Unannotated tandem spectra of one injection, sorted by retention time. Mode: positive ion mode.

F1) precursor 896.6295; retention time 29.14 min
- 199.1986 (999)
- 199.9146 (100)
- 208.1442 (24)
- 243.2382 (31)
- 271.1868 (29)
- 287.3066 (24)
- 425.5218 (29)
- 459.4345 (85)
- 469.5661 (20)
- 487.5171 (78)
- 503.4442 (70)
- 531.5839 (66)
- 575.6768 (28)
- 653.7225 (34)
- 689.8726 (54)
- 697.8105 (34)
- 711.9521 (59)
- 725.7302 (29)
- 809.7833 (83)
- 811.5946 (55)
- 837.8131 (28)
- 877.9161 (21)
- 878.9788 (137)
- 879.8730 (769)

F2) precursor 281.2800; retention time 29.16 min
- 69.0967 (191)
- 111.1031 (475)
- 113.0399 (89)
- 123.1395 (716)
- 149.1833 (90)
- 163.1865 (146)
- 175.2226 (126)
- 182.2117 (602)
- 184.2234 (180)
- 185.2090 (263)
- 196.1854 (76)
- 205.2613 (311)
- 206.2275 (300)
- 207.2567 (999)
- 221.2481 (320)
- 225.2751 (348)

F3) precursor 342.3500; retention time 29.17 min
- 109.1463 (606)
- 122.1620 (438)
- 123.1092 (334)
- 144.0014 (416)
- 194.9742 (459)
- 201.2310 (417)
- 229.2249 (295)
- 244.2660 (513)
- 278.1408 (468)
- 284.2931 (375)
- 301.3457 (390)
- 307.3449 (999)
- 309.0487 (372)
- 326.2877 (469)
- 327.3102 (341)

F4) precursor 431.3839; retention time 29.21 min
- 163.1464 (88)
- 175.2137 (35)
- 181.2186 (68)
- 191.2101 (43)
- 193.2114 (58)
- 209.2064 (61)
- 244.2257 (999)
- 272.3189 (55)
- 319.0862 (21)
- 321.0476 (67)
- 343.1990 (53)
- 373.4252 (21)
- 375.3069 (27)
- 385.7076 (21)
- 413.4843 (186)

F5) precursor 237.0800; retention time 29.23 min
- 140.1770 (48)
- 154.1895 (34)
- 177.1099 (29)
- 195.0844 (999)
- 219.2766 (112)

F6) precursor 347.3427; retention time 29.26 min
- 111.1482 (21)
- 125.1042 (41)
- 137.1701 (62)
- 143.1158 (20)
- 149.1805 (65)
- 163.1430 (24)
- 179.1917 (53)
- 191.1699 (41)
- 203.2437 (35)
- 225.2101 (36)
- 231.2260 (26)
- 233.2390 (39)
- 235.2425 (108)
- 247.3131 (51)
- 251.3135 (48)
- 261.3289 (26)
- 263.2577 (222)
- 287.2351 (49)
- 329.3927 (999)

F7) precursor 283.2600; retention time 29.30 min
- 107.0292 (51)
- 116.1133 (71)
- 156.0506 (39)
- 163.1819 (112)
- 169.1943 (66)
- 170.1531 (94)
- 171.1952 (28)
- 195.2523 (67)
- 204.8198 (65)
- 213.2594 (33)
- 225.2523 (193)
- 227.2767 (251)
- 240.7867 (45)
- 265.3298 (999)

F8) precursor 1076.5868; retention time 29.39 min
- 285.2877 (34)
- 325.3177 (37)
- 327.2828 (35)
- 341.3465 (89)
- 419.4099 (26)
- 475.3331 (47)
- 569.4670 (52)
- 609.5887 (49)
- 611.6013 (22)
- 625.6124 (110)
- 663.6835 (21)
- 703.6033 (25)
- 741.5380 (102)
- 755.7281 (69)
- 759.5547 (226)
- 775.7373 (78)
- 784.6786 (22)
- 909.7285 (262)
- 947.8090 (65)
- 985.7803 (46)
- 1003.8060 (126)
- 1041.7020 (172)
- 1058.7821 (51)
- 1059.8242 (999)
- 1060.7358 (39)

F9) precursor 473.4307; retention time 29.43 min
- 225.2784 (69)
- 237.1891 (55)
- 259.3052 (40)
- 315.3240 (39)
- 323.3632 (34)
- 342.3976 (57)
- 343.3756 (46)
- 347.4219 (98)
- 357.3688 (32)
- 381.4394 (39)
- 389.4072 (45)
- 399.4345 (53)
- 409.7566 (37)
- 413.4326 (120)
- 414.3823 (83)
- 415.4680 (120)
- 417.3637 (838)
- 418.3193 (60)
- 427.4984 (94)
- 428.4368 (94)
- 429.3684 (51)
- 431.3058 (50)
- 438.4449 (64)
- 441.4874 (57)
- 445.5359 (70)
- 454.5315 (99)
- 455.4959 (999)
- 456.4514 (359)

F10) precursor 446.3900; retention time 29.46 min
- 135.0762 (24)
- 226.2321 (51)
- 233.2752 (30)
- 266.3012 (22)
- 317.3303 (90)
- 320.2921 (84)
- 321.1398 (22)
- 330.2545 (25)
- 341.3876 (33)
- 342.2141 (40)
- 353.4160 (23)
- 360.2094 (25)
- 362.3915 (23)
- 372.2324 (42)
- 373.2826 (506)
- 388.4173 (26)
- 390.3913 (62)
- 391.3409 (40)
- 400.4757 (57)
- 401.4439 (51)
- 404.9536 (41)
- 410.4446 (38)
- 428.5146 (591)
- 429.4496 (345)
- 430.2374 (999)

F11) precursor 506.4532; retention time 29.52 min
- 281.3316 (146)
- 282.3208 (193)
- 394.4651 (999)
- 395.3501 (32)

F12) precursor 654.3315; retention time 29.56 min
- 483.6699 (69)
- 522.7569 (79)
- 535.6416 (50)
- 538.5436 (51)
- 555.6638 (72)
- 566.7128 (100)
- 567.6904 (113)
- 569.4427 (100)
- 570.3334 (48)
- 573.7214 (57)
- 578.0540 (47)
- 580.6116 (88)
- 582.8750 (117)
- 591.7358 (70)
- 594.8441 (84)
- 595.6568 (65)
- 596.6306 (785)
- 597.7338 (151)
- 598.5694 (198)
- 608.7658 (78)
- 609.5984 (314)
- 618.6294 (64)
- 619.7055 (94)
- 635.8382 (210)
- 636.6972 (499)
- 637.6469 (999)
- 638.3813 (86)
- 645.8480 (108)

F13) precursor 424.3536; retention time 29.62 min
- 280.3518 (26)
- 367.4092 (43)
- 368.3843 (169)
- 378.4091 (254)
- 406.4989 (999)
- 407.4447 (234)

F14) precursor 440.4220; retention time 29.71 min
- 139.1323 (20)
- 240.2999 (23)
- 298.3583 (21)
- 323.4014 (21)
- 328.3040 (23)
- 356.3589 (35)
- 367.4270 (30)
- 380.4360 (62)
- 384.2935 (176)
- 395.4605 (106)
- 398.3991 (33)
- 422.5159 (999)
- 423.4975 (543)

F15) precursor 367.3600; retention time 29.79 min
- 97.0948 (258)
- 111.0712 (240)
- 123.1320 (684)
- 137.1821 (480)
- 191.2075 (169)
- 255.3205 (999)
- 348.8345 (152)
- 350.4062 (424)

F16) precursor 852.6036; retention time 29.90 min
- 199.2476 (665)
- 227.2698 (999)
- 228.0138 (59)
- 331.3098 (29)
- 359.3723 (24)
- 459.4783 (37)
- 487.4769 (45)
- 503.5184 (22)
- 834.8235 (88)
- 835.8096 (436)

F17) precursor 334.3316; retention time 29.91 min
- 123.1341 (140)
- 135.1159 (42)
- 141.1449 (66)
- 142.1420 (65)
- 151.1961 (95)
- 153.1467 (45)
- 165.1954 (125)
- 177.1861 (38)
- 187.2231 (67)
- 194.2361 (104)
- 196.1306 (74)
- 217.2518 (47)
- 222.2526 (64)
- 224.2225 (182)
- 224.9995 (37)
- 238.2873 (204)
- 264.2787 (240)
- 279.6925 (42)
- 299.3534 (633)
- 300.1085 (44)
- 316.3813 (999)
- 318.3037 (66)

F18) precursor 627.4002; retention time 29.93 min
- 229.2780 (92)
- 361.8012 (86)
- 430.1527 (101)
- 457.3023 (88)
- 484.0035 (110)
- 500.6107 (88)
- 507.5446 (83)
- 514.6550 (152)
- 525.7119 (126)
- 526.5531 (82)
- 528.6853 (120)
- 539.4963 (101)
- 542.3456 (148)
- 553.7358 (94)
- 564.7489 (110)
- 566.8714 (82)
- 567.7007 (178)
- 568.3833 (84)
- 569.7071 (239)
- 570.7986 (80)
- 571.6750 (116)
- 582.6642 (137)
- 591.4850 (142)
- 592.7231 (102)
- 595.7766 (105)
- 608.7801 (368)
- 609.7227 (999)
- 610.7141 (313)

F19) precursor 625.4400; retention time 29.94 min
- 228.2289 (577)
- 296.3559 (110)
- 340.9664 (95)
- 363.4503 (484)
- 385.1672 (179)
- 429.4621 (143)
- 451.4692 (107)
- 477.6843 (515)
- 493.8382 (88)
- 507.5718 (80)
- 525.8792 (92)
- 527.4996 (95)
- 533.7202 (93)
- 540.5030 (119)
- 541.3985 (82)
- 551.6997 (319)
- 562.6549 (297)
- 565.5830 (278)
- 567.6605 (564)
- 569.6900 (157)
- 571.0590 (82)
- 580.7108 (126)
- 581.6564 (85)
- 593.8189 (167)
- 606.9130 (220)
- 607.6973 (999)
- 608.6130 (485)
- 616.3345 (81)

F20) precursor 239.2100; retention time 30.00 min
- 124.1459 (114)
- 125.1580 (53)
- 127.1249 (26)
- 133.1306 (24)
- 138.1656 (90)
- 140.1783 (84)
- 164.2057 (80)
- 178.2178 (36)
- 182.2302 (261)
- 182.9785 (28)
- 196.2316 (122)
- 203.1776 (23)
- 221.2657 (999)

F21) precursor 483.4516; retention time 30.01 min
- 197.2090 (46)
- 227.2027 (66)
- 231.2260 (40)
- 255.1945 (290)
- 269.3006 (52)
- 283.2940 (35)
- 298.2413 (33)
- 351.4343 (84)
- 357.2125 (52)
- 369.4114 (38)
- 381.4540 (80)
- 383.4201 (38)
- 395.4788 (92)
- 412.3173 (43)
- 419.6776 (33)
- 422.9477 (64)
- 426.3767 (34)
- 427.4366 (388)
- 437.3381 (171)
- 438.4711 (224)
- 439.4620 (38)
- 441.3914 (41)
- 447.4047 (108)
- 453.5531 (40)
- 455.6920 (37)
- 465.4817 (999)
- 466.4618 (363)
- 474.4730 (91)

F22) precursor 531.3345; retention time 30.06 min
- 309.1615 (147)
- 345.1249 (33)
- 377.2996 (22)
- 401.1881 (28)
- 418.2924 (112)
- 419.1977 (65)
- 419.2953 (24)
- 441.2546 (96)
- 443.2337 (48)
- 446.3611 (57)
- 457.2485 (25)
- 475.2601 (999)

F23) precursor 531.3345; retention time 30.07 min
- 418.4448 (51)
- 419.4508 (22)
- 441.5045 (34)
- 446.5384 (52)
- 457.4696 (23)
- 474.7056 (37)
- 475.4847 (999)
- 476.5089 (38)
- 497.5644 (37)
- 512.7214 (36)
- 513.7273 (75)

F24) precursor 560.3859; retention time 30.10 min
- 364.2628 (35)
- 403.4480 (45)
- 445.5301 (88)
- 448.7587 (59)
- 455.5042 (43)
- 462.3404 (37)
- 473.4345 (999)
- 474.3733 (54)
- 475.4535 (68)
- 479.3419 (44)
- 484.6631 (35)
- 488.4879 (41)
- 497.3618 (169)
- 499.5424 (69)
- 500.5485 (149)
- 502.5739 (188)
- 503.5944 (99)
- 504.5365 (44)
- 514.8865 (135)
- 515.6169 (122)
- 524.6768 (125)
- 525.5478 (103)
- 528.6780 (55)
- 529.5817 (37)
- 541.7206 (415)
- 542.5965 (796)
- 543.4587 (586)
- 551.4654 (79)

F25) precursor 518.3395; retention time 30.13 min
- 361.1566 (145)
- 417.2187 (999)
- 473.2815 (621)

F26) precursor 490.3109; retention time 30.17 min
- 377.3903 (58)
- 378.3439 (89)
- 405.2644 (27)
- 416.3564 (47)
- 417.4421 (32)
- 427.4305 (118)
- 430.3710 (29)
- 431.4835 (28)
- 433.4177 (39)
- 434.4183 (134)
- 445.4593 (37)
- 454.7395 (32)
- 455.5478 (62)
- 471.6613 (123)
- 472.4718 (999)
- 473.4336 (266)
- 481.4229 (24)

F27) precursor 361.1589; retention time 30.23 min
- 101.0492 (60)
- 103.1168 (28)
- 115.0409 (23)
- 119.1309 (103)
- 137.0999 (158)
- 225.2702 (22)
- 263.1149 (101)
- 299.3735 (36)
- 305.2194 (999)
- 307.2047 (119)
- 319.2178 (139)
- 342.4194 (47)

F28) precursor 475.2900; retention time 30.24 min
- 90.9948 (53)
- 116.0304 (69)
- 135.0802 (72)
- 142.8494 (62)
- 146.0984 (53)
- 305.0896 (89)
- 306.0997 (95)
- 307.0984 (129)
- 361.1543 (140)
- 362.1599 (495)
- 363.1625 (706)
- 363.2492 (476)
- 409.8331 (53)
- 417.2156 (66)
- 417.3700 (662)
- 418.2239 (421)
- 419.2249 (999)

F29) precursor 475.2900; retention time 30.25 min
- 417.4761 (181)
- 418.4221 (999)
- 419.3755 (511)
- 420.1032 (48)

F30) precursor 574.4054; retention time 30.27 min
- 435.6974 (173)
- 473.4733 (685)
- 474.4706 (860)
- 475.4979 (481)
- 488.7143 (107)
- 489.4735 (89)
- 493.5497 (163)
- 498.4628 (84)
- 501.7132 (86)
- 502.5999 (81)
- 511.6541 (185)
- 514.4941 (287)
- 515.5279 (742)
- 516.6001 (462)
- 517.6711 (210)
- 518.8000 (312)
- 527.4901 (97)
- 529.6080 (153)
- 530.6558 (84)
- 537.7101 (82)
- 538.6269 (134)
- 539.6567 (158)
- 542.5964 (75)
- 544.7461 (75)
- 555.8465 (854)
- 556.6182 (999)
- 557.6373 (376)
- 565.2537 (116)

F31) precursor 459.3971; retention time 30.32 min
- 195.1905 (34)
- 196.2223 (32)
- 235.2076 (30)
- 273.3119 (56)
- 291.3341 (222)
- 319.3365 (32)
- 331.3893 (72)
- 332.4034 (140)
- 333.3162 (316)
- 337.3907 (47)
- 341.4034 (31)
- 343.6639 (40)
- 361.3998 (31)
- 371.3004 (49)
- 375.3475 (40)
- 386.4658 (43)
- 396.3266 (75)
- 399.3563 (159)
- 403.3548 (782)
- 404.2750 (42)
- 414.6596 (35)
- 417.4508 (31)
- 424.4884 (50)
- 425.4685 (30)
- 440.6919 (61)
- 441.4924 (999)
- 442.4380 (362)
- 451.1583 (37)

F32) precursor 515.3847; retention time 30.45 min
- 191.1277 (58)
- 212.2287 (46)
- 343.2818 (65)
- 357.3972 (54)
- 371.4187 (60)
- 375.3474 (92)
- 385.4328 (45)
- 389.4559 (70)
- 425.2233 (85)
- 427.3637 (185)
- 430.4561 (81)
- 437.6745 (65)
- 441.5369 (140)
- 452.5452 (102)
- 453.6767 (76)
- 454.8914 (45)
- 458.4073 (148)
- 459.4920 (999)
- 470.5254 (105)
- 473.5456 (262)
- 479.1353 (100)
- 479.8098 (123)
- 488.9417 (45)
- 496.7140 (408)
- 498.5319 (699)
- 499.7426 (80)
- 500.7408 (51)
- 506.7145 (58)

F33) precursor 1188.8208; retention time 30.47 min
- 271.3049 (115)
- 359.4023 (275)
- 360.0318 (44)
- 375.4391 (46)
- 381.3646 (50)
- 399.4344 (34)
- 459.5543 (36)
- 487.4811 (55)
- 490.2903 (35)
- 525.5667 (61)
- 557.6580 (39)
- 573.6742 (33)
- 575.0291 (58)
- 601.7649 (62)
- 619.6312 (36)
- 639.8844 (31)
- 645.6615 (51)
- 751.8318 (84)
- 763.6737 (46)
- 779.3180 (37)
- 828.9042 (30)
- 906.7159 (29)
- 945.9120 (215)
- 988.7745 (39)
- 990.1252 (87)
- 1104.1075 (39)
- 1170.9121 (145)
- 1172.1581 (999)

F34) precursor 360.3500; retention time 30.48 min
- 85.1219 (127)
- 97.1204 (135)
- 115.1177 (730)
- 120.9201 (26)
- 133.1516 (32)
- 191.2126 (102)
- 192.1638 (111)
- 263.2810 (161)
- 275.0376 (24)
- 302.2725 (43)
- 305.1975 (999)
- 306.1040 (50)
- 307.2846 (181)
- 315.3572 (21)
- 319.3290 (161)
- 342.3954 (286)
- 343.4211 (125)
- 344.3467 (30)

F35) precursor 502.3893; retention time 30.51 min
- 251.3056 (26)
- 292.2657 (130)
- 295.2664 (68)
- 296.3486 (31)
- 331.3191 (159)
- 363.4282 (63)
- 379.4014 (30)
- 387.2600 (30)
- 389.4369 (35)
- 390.3886 (122)
- 400.3967 (28)
- 414.4283 (44)
- 417.5015 (64)
- 433.4370 (32)
- 439.4579 (33)
- 444.4872 (35)
- 445.4167 (258)
- 446.3814 (277)
- 457.3746 (999)
- 458.4797 (36)
- 459.5471 (70)
- 467.5486 (44)
- 470.5120 (29)
- 483.5367 (348)
- 484.5707 (493)
- 485.5341 (547)
- 493.2999 (44)
- 493.9724 (47)

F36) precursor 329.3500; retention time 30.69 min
- 97.1013 (44)
- 98.1042 (25)
- 98.9843 (61)
- 111.1168 (40)
- 135.0800 (27)
- 156.1752 (23)
- 175.0736 (20)
- 189.1275 (20)
- 195.0359 (49)
- 203.1427 (26)
- 212.2372 (30)
- 217.0505 (21)
- 273.1124 (119)
- 283.3195 (50)
- 285.2914 (23)
- 299.3141 (95)
- 300.3263 (50)
- 301.3292 (999)
- 311.3138 (450)

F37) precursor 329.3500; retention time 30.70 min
- 109.0067 (42)
- 115.1211 (28)
- 135.1741 (81)
- 156.2010 (34)
- 183.1009 (46)
- 189.1888 (49)
- 195.0952 (29)
- 201.2524 (49)
- 203.2578 (284)
- 203.9760 (75)
- 205.2151 (75)
- 218.2074 (43)
- 247.3078 (43)
- 251.1479 (186)
- 253.0669 (155)
- 271.3106 (66)
- 273.2109 (999)
- 286.2806 (31)
- 293.3121 (39)
- 302.1646 (436)
- 302.7964 (39)
- 310.8379 (261)
- 314.9568 (30)

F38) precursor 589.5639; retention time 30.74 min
- 363.3157 (41)
- 365.4145 (33)
- 416.8374 (39)
- 433.6902 (36)
- 447.5271 (50)
- 475.8247 (33)
- 488.5217 (38)
- 501.5856 (59)
- 502.6552 (533)
- 504.6045 (80)
- 505.4711 (59)
- 513.6109 (42)
- 515.7056 (85)
- 517.8088 (35)
- 526.6065 (63)
- 527.6575 (51)
- 529.6716 (232)
- 530.6262 (80)
- 531.6075 (164)
- 533.5198 (61)
- 543.6584 (52)
- 544.5790 (118)
- 545.5951 (68)
- 553.6881 (147)
- 557.5531 (62)
- 571.6632 (999)
- 572.6641 (184)
- 580.8372 (40)

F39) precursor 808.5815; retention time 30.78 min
- 199.1909 (788)
- 227.1992 (999)
- 227.9694 (45)
- 459.4626 (60)
- 487.4709 (60)
- 503.5597 (22)
- 749.7118 (115)
- 790.0846 (22)
- 791.6802 (638)

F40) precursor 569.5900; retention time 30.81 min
- 286.3407 (999)
- 287.1810 (34)
- 506.5563 (53)
- 511.5573 (36)
- 524.6536 (35)
- 551.5923 (134)
- 552.6034 (51)
- 560.6597 (42)

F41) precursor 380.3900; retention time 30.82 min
- 113.0693 (59)
- 156.1950 (145)
- 196.2296 (55)
- 240.2798 (749)
- 293.3332 (92)
- 306.3622 (208)
- 311.2496 (54)
- 320.3699 (370)
- 323.3847 (104)
- 333.7680 (82)
- 335.4007 (160)
- 337.3534 (68)
- 350.7010 (100)
- 361.6640 (165)
- 363.3871 (999)

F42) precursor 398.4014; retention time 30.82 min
- 99.0805 (71)
- 127.1118 (21)
- 183.1743 (79)
- 354.3733 (102)
- 355.3766 (999)
- 356.3797 (214)
- 380.3884 (72)

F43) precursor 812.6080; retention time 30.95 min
- 184.1795 (24)
- 199.2107 (999)
- 199.9557 (34)
- 208.0640 (161)
- 243.2553 (37)
- 331.2435 (44)
- 569.5892 (20)
- 605.8009 (136)
- 627.7476 (123)
- 714.7834 (77)
- 725.7472 (176)
- 727.7096 (32)
- 752.6066 (35)
- 753.8790 (48)
- 754.8245 (46)
- 794.6882 (106)
- 795.7885 (299)

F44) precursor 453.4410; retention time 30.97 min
- 233.2461 (379)
- 244.0145 (42)
- 247.2780 (89)
- 295.3193 (88)
- 317.3788 (44)
- 323.2286 (120)
- 326.2441 (65)
- 328.3870 (45)
- 331.3912 (110)
- 341.4240 (164)
- 349.3902 (79)
- 353.8131 (62)
- 355.4345 (80)
- 365.4127 (46)
- 369.3419 (66)
- 371.2824 (42)
- 379.4643 (147)
- 393.3721 (373)
- 396.6569 (71)
- 397.4189 (999)
- 398.8287 (62)
- 407.6653 (150)
- 411.4761 (128)
- 412.4347 (57)
- 423.4934 (69)
- 434.9251 (372)
- 436.4595 (560)
- 437.3969 (60)

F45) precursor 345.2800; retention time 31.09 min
- 149.1281 (48)
- 201.2430 (999)
- 219.2015 (112)
- 327.3719 (130)

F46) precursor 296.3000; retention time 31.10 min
- 98.0330 (253)
- 99.1378 (940)
- 156.1798 (999)
- 170.9737 (344)
- 179.2039 (332)
- 179.9266 (258)
- 185.0668 (424)
- 190.9043 (402)
- 199.0814 (741)
- 200.0315 (373)
- 241.1653 (253)

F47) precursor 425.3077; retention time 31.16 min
- 257.2456 (33)
- 271.3025 (999)
- 272.0588 (38)
- 283.2578 (150)
- 284.2661 (24)
- 285.3126 (20)
- 303.3330 (60)
- 323.3640 (311)
- 324.2546 (27)
- 327.3413 (334)
- 328.0450 (31)
- 339.3200 (69)
- 341.3366 (50)
- 369.3791 (334)
- 407.4959 (268)

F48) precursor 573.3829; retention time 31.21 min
- 202.1425 (257)
- 203.1163 (301)
- 204.0987 (71)
- 220.1505 (83)
- 221.1297 (139)
- 303.3450 (62)
- 309.2352 (76)
- 410.4870 (66)
- 461.4404 (767)
- 499.5133 (74)
- 501.5260 (66)
- 510.5336 (103)
- 513.5771 (163)
- 514.5881 (94)
- 516.5786 (153)
- 517.4634 (279)
- 527.1354 (74)
- 527.8138 (62)
- 528.7331 (65)
- 529.7441 (70)
- 537.7416 (103)
- 545.4752 (78)
- 554.6338 (318)
- 555.5757 (999)
- 556.6367 (248)
- 558.5406 (105)
- 564.0154 (76)
- 564.8482 (77)

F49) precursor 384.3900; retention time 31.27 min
- 95.0857 (35)
- 103.0754 (107)
- 109.1010 (35)
- 111.1168 (24)
- 128.1069 (27)
- 298.3112 (32)
- 300.3262 (62)
- 310.3107 (35)
- 324.3622 (87)
- 338.3408 (57)
- 348.3265 (26)
- 354.3730 (69)
- 355.3764 (999)
- 356.3793 (246)
- 366.3708 (211)

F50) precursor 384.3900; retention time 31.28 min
- 103.1334 (224)
- 127.0617 (96)
- 128.0410 (54)
- 175.1325 (250)
- 209.2133 (183)
- 258.3078 (42)
- 295.6899 (60)
- 299.2366 (46)
- 301.3660 (93)
- 312.1938 (42)
- 328.3893 (150)
- 329.1701 (96)
- 337.2517 (400)
- 352.7408 (124)
- 367.4392 (999)
- 368.4317 (51)

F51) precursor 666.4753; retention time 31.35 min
- 138.1461 (999)
- 534.7238 (79)
- 542.7897 (176)
- 550.3234 (91)
- 551.7975 (131)
- 553.5822 (124)
- 554.6475 (168)
- 564.7404 (79)
- 577.7874 (80)
- 581.4913 (211)
- 582.6599 (79)
- 585.6757 (193)
- 591.9953 (101)
- 592.7202 (96)
- 603.6868 (218)
- 606.0549 (133)
- 606.8607 (146)
- 607.6556 (113)
- 608.7040 (328)
- 609.7803 (108)
- 610.6738 (426)
- 620.8773 (110)
- 630.9729 (208)
- 635.7194 (88)
- 637.1506 (108)
- 647.7861 (131)
- 648.7584 (961)
- 649.6700 (487)

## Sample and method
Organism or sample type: Homo sapiens
Acquired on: LTQ Orbitrap Velos
This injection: method: lipidomics LC-MS/MS positive mode, HSS T3 column, LTQ Orbitrap Velos; time: 24 h; material: primary human airway epithelial cells; treatment: mock infection
Data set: Primary human airway epithelial cells lipidome response to an icMERS coronavirus MHAE003
